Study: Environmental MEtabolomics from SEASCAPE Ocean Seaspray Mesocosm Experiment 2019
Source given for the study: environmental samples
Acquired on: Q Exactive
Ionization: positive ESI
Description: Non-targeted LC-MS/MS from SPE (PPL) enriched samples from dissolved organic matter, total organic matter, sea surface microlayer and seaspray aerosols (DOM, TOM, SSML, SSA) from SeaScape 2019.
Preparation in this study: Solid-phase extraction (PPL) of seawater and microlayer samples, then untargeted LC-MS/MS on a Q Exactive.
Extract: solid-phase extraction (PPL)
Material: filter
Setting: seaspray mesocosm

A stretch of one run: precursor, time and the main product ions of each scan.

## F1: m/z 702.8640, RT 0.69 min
226.951 100, 158.964 65, 90.976 31

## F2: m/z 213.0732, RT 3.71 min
213.071 100, 127.036 8, 171.114 3, 109.025 3
119.880 2, 177.089 2, 112.982 2, 192.820 2
70.082 2, 171.079 2, 64.056 2, 54.994 1
67.975 1

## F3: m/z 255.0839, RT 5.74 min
255.083 100, 130.158 11, 195.100 5, 186.065 4
63.901 4, 56.952 3, 131.116 3, 93.993 3
178.818 3, 118.158 3, 103.921 3, 209.827 3
150.173 3, 104.901 3

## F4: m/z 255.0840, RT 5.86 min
255.083 100, 223.115 15, 237.129 14, 130.159 12
139.094 11, 111.080 10, 141.054 8, 195.101 6
209.132 6, 151.969 5, 250.161 5, 119.135 5
192.100 5, 112.083 5, 105.883 5, 123.989 5
66.893 5, 77.074 4

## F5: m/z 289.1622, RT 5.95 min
289.162 100, 257.136 95, 271.152 94

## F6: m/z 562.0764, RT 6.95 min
327.016 100, 193.049 92, 307.998 56, 149.023 43
412.996 33, 309.006 27, 403.982 25, 326.008 24
421.994 23, 256.974 19, 416.019 18, 220.953 15
404.990 11, 369.006 11, 282.989 11, 279.965 10
281.982 10, 359.993 9, 457.020 9, 264.007 6
352.024 6, 299.992 6

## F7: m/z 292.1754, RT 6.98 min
274.216 100, 160.111 12, 148.111 11, 108.080 9
166.001 7, 113.022 6, 95.043 5, 282.938 5
62.059 5, 131.032 5, 60.068 5

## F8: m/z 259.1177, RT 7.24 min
241.122 100, 213.091 94, 223.143 94, 213.126 89
159.029 66, 161.095 64, 171.118 63, 199.112 62
217.121 60, 225.887 60, 176.908 58, 201.126 58
113.001 57, 125.061 57, 214.043 53, 180.932 53
66.902 52, 116.848 52, 73.993 50

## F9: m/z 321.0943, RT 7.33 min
321.094 100, 119.085 6, 303.162 4, 125.133 3
151.075 3, 257.152 3, 149.043 3, 316.341 3
119.880 3, 261.152 3, 291.023 3, 266.998 3
78.016 3, 50.969 3, 156.985 3, 136.940 3
90.903 3, 131.084 3, 135.887 3

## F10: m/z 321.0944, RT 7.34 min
321.093 100, 285.148 7, 149.023 6, 303.122 4
258.036 4, 260.012 4, 74.018 4, 148.180 3
251.190 3, 91.896 3

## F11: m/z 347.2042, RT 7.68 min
315.178 100, 329.195 72, 288.172 14, 319.190 10

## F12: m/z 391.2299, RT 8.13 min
373.219 100, 391.230 43, 374.223 16

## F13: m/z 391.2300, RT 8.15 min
373.220 100, 391.230 43, 374.223 17

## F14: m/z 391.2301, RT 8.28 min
373.219 100, 391.230 44, 374.223 16

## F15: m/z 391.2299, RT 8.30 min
373.220 100, 391.230 44, 374.223 17

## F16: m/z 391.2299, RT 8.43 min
373.220 100, 391.230 43, 374.223 16

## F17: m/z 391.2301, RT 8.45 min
373.220 100, 391.231 43, 374.223 16

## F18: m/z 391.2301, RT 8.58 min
373.220 100, 391.230 45, 374.223 12

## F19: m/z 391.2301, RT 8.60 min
373.220 100, 391.231 44, 374.223 10

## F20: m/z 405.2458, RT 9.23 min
373.220 100, 405.246 32, 387.235 21

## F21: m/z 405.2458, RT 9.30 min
373.219 100, 405.246 30, 387.235 16

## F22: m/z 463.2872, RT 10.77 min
431.261 100, 463.286 54, 445.276 7, 347.173 2
257.155 2

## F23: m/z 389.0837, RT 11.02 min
389.084 100, 343.208 9, 345.223 8, 149.023 3
114.860 2, 153.016 2, 331.210 2, 171.005 2
147.080 2, 137.096 2, 303.830 2, 324.029 1
327.786 1

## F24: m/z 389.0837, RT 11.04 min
389.085 100, 343.208 18, 345.225 17, 227.088 9
359.204 4, 331.207 4, 149.022 4, 53.948 3
153.016 3, 313.199 3, 272.836 3, 195.081 3
387.292 3, 268.880 3, 310.177 3, 148.129 2

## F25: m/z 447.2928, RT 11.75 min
447.292 100, 446.280 14

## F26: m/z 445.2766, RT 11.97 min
445.277 100, 136.959 12, 59.049 4, 195.001 2
106.949 1, 154.970 1, 57.033 1

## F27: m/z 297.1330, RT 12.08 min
163.039 100, 122.071 49, 149.023 30, 221.080 30
269.106 4, 255.138 4, 151.075 4, 262.767 4
238.098 4, 143.881 4, 147.089 4, 94.941 3
239.145 3, 58.984 3, 84.080 3

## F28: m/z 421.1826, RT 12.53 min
421.187 100, 305.097 69, 149.023 33, 305.061 31
207.065 12, 255.156 7, 189.054 7, 193.049 5
98.078 2, 387.176 2, 217.085 2, 101.092 2
381.061 2, 139.949 2, 403.252 2, 175.940 2
147.144 2, 175.036 2, 184.982 2, 299.116 1

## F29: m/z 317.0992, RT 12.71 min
317.099 100, 271.205 9, 215.143 6, 299.201 5
121.101 5, 197.132 5, 261.167 5, 135.080 5
260.164 4, 159.116 4, 187.111 3, 107.085 3
299.164 3, 77.037 3, 167.065 3, 243.138 3
103.888 3, 254.301 3, 120.086 3, 146.928 2
103.930 2

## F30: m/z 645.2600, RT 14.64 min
281.099 100, 282.103 78, 283.104 67, 369.141 66
195.062 60, 367.136 55, 368.139 47, 455.178 39
299.110 30, 387.152 30, 196.066 26, 213.073 24
300.113 22, 301.115 22, 386.150 22, 385.146 18
454.177 16, 197.067 13, 473.189 13, 453.171 10
541.214 9, 214.076 9

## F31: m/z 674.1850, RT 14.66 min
262.013 100, 348.050 87, 244.002 47, 330.039 34
416.077 29, 220.003 23, 306.039 14, 193.987 14
288.029 13, 280.023 13, 175.977 11, 201.992 10
285.029 10, 217.987 9, 331.047 8, 434.087 7
371.069 7, 374.066 6, 313.038 6, 131.987 5
245.010 5, 502.114 5

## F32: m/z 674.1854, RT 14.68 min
262.013 100, 348.050 89, 244.002 52, 330.039 33
416.075 27, 220.003 17, 280.023 16, 193.986 14
285.027 12, 306.038 12, 288.027 11, 201.991 11
313.033 7, 434.083 7, 175.976 7, 217.987 5
553.778 5, 253.212 5, 472.503 4, 198.992 4
366.394 4, 389.375 4

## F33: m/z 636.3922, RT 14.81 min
430.277 100, 604.365 33, 636.393 29, 431.262 11
564.343 4, 445.278 3, 488.285 3

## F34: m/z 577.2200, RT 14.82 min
227.052 100, 505.331 33, 504.322 29, 325.125 26
577.224 24, 129.052 9, 503.319 5, 373.161 3

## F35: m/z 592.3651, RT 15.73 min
560.340 100, 592.366 25, 372.236 16, 387.235 4
430.239 3, 93.010 3, 561.343 3, 151.051 3
398.215 3, 139.073 2, 155.067 2, 517.334 2

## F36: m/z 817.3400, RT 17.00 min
281.099 100, 282.102 64, 367.136 62, 368.140 56
195.063 44, 369.141 39, 283.105 34, 454.176 25
455.178 24, 299.109 20, 453.172 19, 196.066 18
385.146 15, 386.151 15, 300.114 13, 541.215 13
387.153 13, 213.073 12, 472.186 9, 473.187 8
540.212 7, 197.067 7

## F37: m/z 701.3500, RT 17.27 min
701.348 100, 657.360 51, 359.182 43, 639.349 28
389.190 6, 127.846 5, 291.357 5, 86.886 5
294.266 5, 197.771 4, 538.728 4, 50.989 4
72.079 4, 67.066 4, 198.771 4, 63.978 3

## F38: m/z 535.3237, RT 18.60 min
331.209 100, 535.324 84, 332.212 8

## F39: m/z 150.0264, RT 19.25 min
150.027 100, 122.032 13, 121.028 2, 112.046 1
66.041 1, 94.036 1

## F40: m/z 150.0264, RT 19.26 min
150.027 100, 122.032 12, 121.028 2, 112.047 1
94.037 1

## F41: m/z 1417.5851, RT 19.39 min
281.099 100, 367.136 89, 453.173 50, 539.209 26
195.063 26, 299.109 9, 625.245 9, 385.146 9
471.183 6, 213.073 5, 557.221 3, 711.274 2

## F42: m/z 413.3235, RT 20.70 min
413.328 100, 367.282 19, 329.084 11, 328.081 5
309.240 3, 371.131 1, 327.077 1, 71.085 1
87.883 1, 169.976 1, 326.285 1

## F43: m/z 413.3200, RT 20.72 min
413.325 100, 329.084 33, 328.081 15, 367.281 6
327.075 2, 371.130 2, 309.240 1, 370.129 1

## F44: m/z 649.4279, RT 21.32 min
649.428 100, 389.250 78, 593.365 14, 559.073 2
527.138 2, 203.927 2, 557.040 2, 173.114 2
262.079 2, 98.958 2, 363.180 2, 327.887 2
331.359 2, 445.534 2, 193.189 2, 641.078 2
135.140 2, 92.950 2, 258.161 2, 55.976 2

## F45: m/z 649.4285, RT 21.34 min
649.428 100, 389.251 74, 593.361 16, 482.435 6
584.609 6, 92.105 6, 518.337 6, 363.127 6
144.921 5, 600.402 5, 528.444 5, 131.967 5
257.226 5, 157.028 5, 297.879 5, 129.069 5
263.752 5, 426.496 5, 410.373 5, 421.005 5

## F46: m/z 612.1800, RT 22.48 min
91.057 100, 239.095 51, 299.062 45, 285.009 42
167.055 37, 301.059 36, 357.068 32, 287.009 29
420.993 23, 241.092 22, 303.020 22, 300.062 22
355.070 21, 268.978 16, 286.010 16, 240.096 16
149.045 15, 305.019 15, 270.975 14, 356.070 13
346.974 12, 73.047 11

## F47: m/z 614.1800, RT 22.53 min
91.057 100, 301.059 55, 287.007 55, 167.055 35
241.092 31, 93.054 30, 239.095 29, 357.067 26
305.018 24, 240.096 21, 299.061 20, 303.057 20
169.052 20, 422.990 19, 420.990 19, 270.974 19
359.067 19, 285.006 19, 302.061 18, 288.007 17
286.009 17, 358.068 16

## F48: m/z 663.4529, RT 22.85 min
495.266 100, 439.203 76, 383.141 28, 496.269 9
440.207 8, 551.328 5, 327.076 4, 384.143 3

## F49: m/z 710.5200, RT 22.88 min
496.268 100, 497.271 98, 440.206 36, 441.208 33
495.263 24, 553.333 20, 552.330 17, 439.199 13
384.144 8, 609.400 6, 564.027 4, 202.055 4
262.823 4, 530.237 4, 688.437 4, 136.966 4
117.937 4, 214.147 4, 287.274 4, 76.031 4
347.981 4, 88.065 3

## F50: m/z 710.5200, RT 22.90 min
497.272 100, 496.269 82, 440.205 35, 441.209 29
553.335 26, 495.263 17, 552.328 16, 439.204 10
385.142 5, 273.322 5, 428.035 5, 454.273 5
585.069 5, 588.180 5, 159.084 5, 145.086 5
375.008 5, 363.996 5, 230.228 5, 149.186 4
68.075 4, 78.091 4

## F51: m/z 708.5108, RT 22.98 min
495.266 100, 439.203 35, 551.327 20, 383.140 6

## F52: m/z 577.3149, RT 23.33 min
236.095 100, 86.096 36, 232.154 35, 341.243 11
431.259 10, 410.242 8, 137.941 7, 112.975 7
137.879 7, 209.079 7, 227.149 7, 249.307 6
481.173 6, 274.341 6, 75.101 6, 567.444 6
115.064 6, 152.981 6, 314.172 6, 107.002 6
63.897 5

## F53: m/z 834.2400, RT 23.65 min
299.062 100, 239.094 95, 167.055 81, 91.057 60
225.042 54, 300.062 45, 301.058 45, 285.009 39
359.026 34, 149.045 32, 344.974 25, 355.070 24
361.028 23, 286.010 22, 240.095 21, 360.028 21
357.067 20, 356.069 20, 303.020 20, 241.092 18
345.977 17, 168.054 16

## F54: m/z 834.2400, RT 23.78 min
299.061 100, 239.094 66, 167.055 63, 91.057 53
301.059 40, 300.062 37, 285.008 36, 225.043 31
149.044 28, 355.068 26, 359.027 25, 344.975 23
361.026 21, 303.020 19, 346.973 17, 268.977 16
357.066 16, 360.027 16, 241.092 16, 287.010 15
240.096 15, 286.008 14

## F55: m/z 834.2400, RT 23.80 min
299.062 100, 167.055 77, 239.095 77, 91.057 59
301.059 41, 300.062 39, 359.028 37, 225.043 37
285.009 32, 149.045 26, 344.975 26, 361.026 26
355.070 26, 303.019 23, 240.095 21, 241.092 21
357.068 19, 346.972 18, 221.084 17, 360.028 17
268.977 14, 286.009 14

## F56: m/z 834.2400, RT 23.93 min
299.061 100, 239.095 71, 167.055 65, 91.057 53
301.059 39, 285.009 35, 300.062 34, 225.043 33
359.028 29, 355.069 27, 149.045 27, 361.026 22
240.095 19, 344.973 18, 241.092 17, 303.021 17
357.069 16, 268.978 15, 360.028 15, 221.084 14
356.070 14, 345.975 13

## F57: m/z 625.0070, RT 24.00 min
529.019 100, 396.992 23, 500.989 20, 394.995 20
243.001 18, 244.999 17, 153.001 16, 463.129 13
465.123 11, 352.950 8, 354.946 6, 164.082 6
421.078 4, 625.013 4, 332.993 4, 527.022 3
423.078 3, 334.993 3, 251.216 2, 141.820 2
560.071 2, 220.214 2

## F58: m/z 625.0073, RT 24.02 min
529.019 100, 500.987 27, 396.992 23, 243.001 18
394.995 18, 153.000 15, 244.999 15, 465.128 12
463.128 11, 354.946 7, 352.944 6, 164.082 6
625.004 4, 421.078 3, 423.074 3, 210.065 3
163.075 2

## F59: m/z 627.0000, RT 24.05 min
531.017 100, 396.992 33, 244.999 32, 465.126 24
502.986 21, 153.000 14, 354.943 9, 529.015 9
423.076 7, 334.988 6, 626.999 6, 424.284 4
558.313 4, 164.082 4, 319.934 4, 140.037 4
117.893 4, 87.008 3, 341.036 3, 107.964 3
91.871 3, 448.948 3

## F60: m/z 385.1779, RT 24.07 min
385.179 100, 172.035 4, 96.970 3, 347.237 3
85.999 3, 88.046 3, 354.180 3, 246.851 2

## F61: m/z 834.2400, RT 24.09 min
299.062 100, 167.055 80, 239.095 71, 91.057 56
301.059 48, 225.043 40, 285.009 40, 300.062 38
359.028 33, 149.045 30, 355.070 28, 344.976 26
361.026 25, 240.096 23, 303.020 22, 360.030 19
268.978 19, 221.084 18, 346.973 18, 357.069 17
356.070 15, 420.993 15

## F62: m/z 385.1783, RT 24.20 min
385.178 100, 280.061 3, 137.873 3, 157.956 2
153.043 2, 95.967 2, 214.951 2, 217.910 2
335.846 2, 328.081 2, 81.027 2, 128.987 2
56.979 2, 57.988 2, 152.814 2, 57.016 2

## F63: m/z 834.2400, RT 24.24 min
299.061 100, 239.095 70, 167.055 63, 91.057 47
301.058 42, 285.008 36, 300.062 36, 359.027 31
225.043 28, 355.071 26, 149.045 23, 344.975 21
303.021 19, 361.025 19, 357.068 19, 240.093 18
241.091 18, 346.971 16, 287.005 15, 281.049 14
356.069 14, 221.082 12
